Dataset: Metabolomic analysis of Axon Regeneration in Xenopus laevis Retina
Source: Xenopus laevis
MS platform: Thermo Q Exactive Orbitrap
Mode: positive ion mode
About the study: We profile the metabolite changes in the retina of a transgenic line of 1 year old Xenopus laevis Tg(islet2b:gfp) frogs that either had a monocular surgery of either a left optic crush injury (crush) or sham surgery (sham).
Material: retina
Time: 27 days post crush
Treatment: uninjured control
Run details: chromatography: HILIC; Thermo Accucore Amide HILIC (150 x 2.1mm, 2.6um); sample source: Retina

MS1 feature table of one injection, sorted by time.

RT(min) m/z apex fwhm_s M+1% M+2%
1.06 493.312 1.9e6 4 27 -
1.06 365.156 1.9e6 4 - -
1.06 228.268 1.9e6 4 - -
1.06 537.338 1.9e6 4 29 -
1.06 87.100 1.9e6 4 - -
1.06 553.312 1.9e6 4 34 -
1.06 318.278 1.8e6 4 17 -
1.06 326.377 1.8e6 4 25 -
1.06 424.362 1.8e6 4 22 -
1.06 597.338 1.8e6 4 40 -
1.06 87.092 1.8e6 5 - -
1.06 396.330 1.7e6 4 18 -
1.06 312.288 1.7e6 4 - -
1.06 385.291 1.7e6 4 21 -
1.06 587.272 1.7e6 4 32 36
1.06 366.320 1.7e6 4 - -
1.06 132.102 1.7e6 4 - -
1.06 519.327 1.7e6 4 - -
1.06 641.364 1.6e6 4 27 -
1.06 296.294 1.6e6 4 - -
1.06 449.286 1.6e6 4 24 -
1.06 503.333 1.6e6 4 29 -
1.06 488.355 1.5e6 4 28 -
1.06 475.301 1.5e6 4 - -
1.06 380.335 1.5e6 4 - -
1.06 270.278 1.5e6 4 - -
1.06 414.214 1.5e6 4 - -
1.06 453.208 1.5e6 4 - -
1.06 522.317 1.5e6 4 - -
1.06 527.273 1.5e6 4 33 26
1.06 371.091 1.4e6 4 29 -
1.06 331.208 1.4e6 4 - -
1.06 483.247 1.4e6 4 21 28
1.06 352.304 1.4e6 4 - -
1.06 591.385 1.4e6 4 36 -
1.06 543.246 1.4e6 4 - -
1.06 509.286 1.3e6 4 - -
1.06 459.306 1.3e6 4 22 -
1.06 563.353 1.3e6 4 - -
1.06 675.325 1.3e6 4 41 48
1.06 277.104 1.3e6 4 - -
1.06 867.523 1.3e6 4 - -
1.06 489.317 1.3e6 4 - -
1.06 505.312 1.3e6 4 - -
1.06 125.107 1.3e6 4 - -
1.06 571.299 1.3e6 4 - -
1.06 118.123 1.3e6 4 - -
1.06 434.311 1.3e6 4 - -
1.06 342.101 1.2e6 4 29 -
1.06 139.123 1.2e6 4 - -
1.06 437.234 1.2e6 7 - -
1.06 399.249 1.2e6 4 - -
1.06 431.275 1.2e6 4 - -
1.06 625.390 1.2e6 4 - -
1.06 357.260 1.2e6 4 - -
1.06 164.040 1.2e6 4 - -
1.06 220.090 1.2e6 4 - -
1.06 141.138 1.1e6 4 - -
1.06 635.411 1.1e6 4 - -
1.06 533.343 1.1e6 4 - -
1.06 549.338 1.1e6 4 - -
1.06 526.357 1.1e6 4 - -
1.06 314.304 1.1e6 4 - -
1.06 577.369 1.1e6 4 - -
1.06 461.285 1.0e6 4 - -
1.06 581.364 1.0e6 4 49 -
1.06 348.325 1.0e6 4 - -
1.06 615.325 1.0e6 4 - -
1.06 119.118 1.0e6 4 - -
1.06 607.380 9.8e5 4 52 -
1.06 324.150 9.7e5 4 - -
1.06 330.314 9.7e5 4 - -
1.06 685.390 9.7e5 4 51 -
1.06 313.320 9.7e5 4 - -
1.06 540.372 9.7e5 4 - -
1.06 242.283 9.7e5 4 - -
1.06 327.072 9.6e5 4 - -
1.06 431.245 9.4e5 4 - -
1.06 302.283 9.4e5 4 - -
1.06 478.291 9.2e5 4 - -
1.06 81.045 9.1e5 5 - -
1.06 564.357 9.1e5 4 - -
1.06 417.260 8.9e5 4 - -
1.06 155.144 8.9e5 5 - -
1.06 405.260 8.9e5 4 - -
1.06 254.283 8.8e5 6 - -
1.06 719.351 8.8e5 4 - -
1.06 285.327 8.8e5 4 - -
1.06 342.335 8.8e5 4 - -
1.06 118.086 8.7e5 4 - -
1.06 221.073 8.7e5 3 - -
1.06 153.138 8.6e5 4 - -
1.06 497.234 8.6e5 4 - -
1.06 251.184 8.6e5 4 - -
1.06 116.107 8.4e5 5 - -
1.06 621.395 8.2e5 5 - -
1.06 619.437 8.1e5 7 - -
1.06 245.110 7.9e5 4 - -
1.06 444.329 7.8e5 3 - -
1.06 203.175 7.6e5 4 - -
1.06 301.074 7.5e5 4 - -
1.06 160.133 7.4e5 4 - -
1.06 374.340 7.3e5 4 - -
1.06 368.424 7.3e5 4 - -
1.06 445.291 7.2e5 4 - -
1.06 763.377 7.1e5 4 - -
1.06 121.974 7.0e5 4 - -
1.06 366.291 7.0e5 4 - -
1.06 158.153 7.0e5 4 - -
1.06 474.346 6.9e5 4 - -
1.06 123.079 6.9e5 4 - -
1.06 481.260 6.8e5 7 - -
1.06 338.260 6.8e5 5 - -
1.06 127.123 6.8e5 5 - -
1.06 405.052 6.8e5 4 - -
1.06 729.416 6.7e5 5 - -
1.06 299.305 6.6e5 6 - -
1.06 285.289 6.6e5 4 - -
1.06 400.304 6.6e5 5 - -
1.06 387.086 6.6e5 4 - -
1.06 439.220 6.4e5 4 - -
1.06 593.364 6.4e5 4 - -
1.06 305.167 6.4e5 5 - -
1.06 479.357 6.4e5 4 - -
1.06 659.350 6.3e5 4 44 -
1.06 271.273 6.2e5 6 - -
1.06 655.399 6.2e5 4 - -
1.06 499.221 6.2e5 4 - -
1.06 280.299 6.2e5 4 - -
1.06 545.243 6.1e5 8 - -
1.06 387.249 6.0e5 6 - -
1.06 434.265 6.0e5 6 - -
1.06 228.231 5.9e5 4 - -
1.06 415.281 5.8e5 7 - -
1.06 465.260 5.8e5 6 - -
1.06 270.314 5.8e5 4 - -
1.06 212.148 5.7e5 4 - -
1.06 411.160 5.7e5 4 - -
1.06 206.078 5.6e5 5 - -
1.06 477.342 5.6e5 4 - -
1.06 172.169 5.5e5 6 - -
1.06 326.252 5.5e5 5 - -
1.06 466.408 5.4e5 4 - -
1.06 214.216 5.4e5 7 - -
1.06 272.294 5.3e5 6 - -
1.06 277.077 5.2e5 6 - -
1.06 233.078 5.1e5 5 - -
1.06 376.258 5.1e5 6 - -
1.06 71.082 5.0e5 4 - -
1.06 258.278 5.0e5 6 - -
1.06 277.082 5.0e5 5 - -
1.06 129.138 4.9e5 7 - -
1.06 206.076 4.9e5 3 - -
1.06 541.260 4.8e5 6 - -
1.06 531.312 4.8e5 5 - -
1.06 289.140 4.8e5 4 - -
1.06 457.348 4.7e5 6 - -
1.06 651.405 4.7e5 4 - -
1.06 186.185 4.7e5 7 - -
1.06 495.089 4.7e5 4 - -
1.06 669.416 4.7e5 4 - -
1.06 114.128 4.7e5 7 - -
1.06 679.437 4.7e5 8 - -
1.06 703.377 4.6e5 4 - -
1.06 401.265 4.6e5 8 - -
1.06 242.247 4.6e5 6 - -
1.06 100.112 4.6e5 5 - -
1.06 421.231 4.5e5 6 - -
1.06 665.421 4.5e5 7 - -
1.06 81.988 4.5e5 7 - -
1.06 518.373 4.5e5 7 - -
1.06 200.200 4.4e5 6 - -
1.06 389.249 4.4e5 6 - -
1.06 296.242 4.3e5 6 - -
1.06 339.151 4.3e5 6 - -
1.06 312.361 4.2e5 7 - -
1.06 111.092 4.2e5 4 - -
1.06 501.374 4.0e5 4 - -
1.06 488.363 3.9e5 7 - -
1.06 281.110 3.8e5 12 - -
1.06 773.442 3.8e5 7 - -
1.06 373.233 3.8e5 7 - -
1.06 709.490 3.7e5 4 - -
1.06 347.166 3.7e5 8 - -
1.06 422.382 3.7e5 5 - -
1.06 239.148 3.7e5 6 - -
1.06 545.328 3.7e5 6 - -
1.06 524.314 3.6e5 4 - -
1.06 635.431 3.5e5 4 - -
1.06 308.242 3.5e5 8 - -
1.06 355.280 3.5e5 4 - -
1.06 510.435 3.5e5 8 - -
1.06 554.461 3.5e5 4 - -
1.06 367.103 3.4e5 6 - -
1.06 352.232 3.4e5 6 - -
1.06 452.320 3.4e5 6 - -
1.06 699.425 3.3e5 4 - -
1.06 130.159 3.3e5 8 - -
1.06 649.447 3.3e5 5 - -
1.06 457.275 3.3e5 6 - -
